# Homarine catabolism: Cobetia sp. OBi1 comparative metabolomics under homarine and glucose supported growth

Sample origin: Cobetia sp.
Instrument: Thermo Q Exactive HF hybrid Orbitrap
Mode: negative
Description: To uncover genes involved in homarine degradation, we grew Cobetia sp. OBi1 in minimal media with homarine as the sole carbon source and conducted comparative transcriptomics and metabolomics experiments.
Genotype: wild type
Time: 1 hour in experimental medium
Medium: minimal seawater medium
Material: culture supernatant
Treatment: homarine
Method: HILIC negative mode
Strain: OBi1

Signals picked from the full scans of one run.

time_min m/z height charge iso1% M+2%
17.63 198.023 6.1e4 - - -
17.64 250.948 6.5e4 - - -
17.66 91.021 2.2e5 - - -
17.66 283.630 7.6e4 - - -
17.66 157.086 6.3e4 - - -
17.67 61.001 3.7e5 - - -
17.67 210.060 3.2e5 - - -
17.67 150.030 1.0e5 - - -
17.67 108.056 8.8e4 - - -
17.67 152.983 8.6e4 - - -
17.69 150.067 3.3e5 - - -
17.69 100.985 2.9e5 - - -
17.69 149.046 2.0e5 - - -
17.69 84.019 9.2e4 - - -
17.69 107.037 7.8e4 - - -
17.69 135.035 7.4e4 - - -
17.69 222.915 7.4e4 - - -
17.69 101.035 6.1e4 - - -
17.71 123.056 3.6e5 - - -
17.71 107.024 3.5e5 - - -
17.71 159.067 3.4e5 - - -
17.71 171.067 3.4e5 - - -
17.71 186.078 2.8e5 - - -
17.71 108.019 2.7e5 - - -
17.71 175.062 2.7e5 - - -
17.71 162.067 2.4e5 - - -
17.71 147.067 2.3e5 - - -
17.71 93.008 2.3e5 - - -
17.71 187.062 1.9e5 - - -
17.71 137.035 1.8e5 - - -
17.71 76.003 1.7e5 - - -
17.71 160.051 1.7e5 - - -
17.71 173.046 1.6e5 - - -
17.71 172.062 1.5e5 - - -
17.71 146.035 1.4e5 - - -
17.71 133.040 1.3e5 - - -
17.71 173.083 1.1e5 - - -
17.71 201.078 1.1e5 - - -
17.71 120.020 1.1e5 - - -
17.71 104.024 9.8e4 - - -
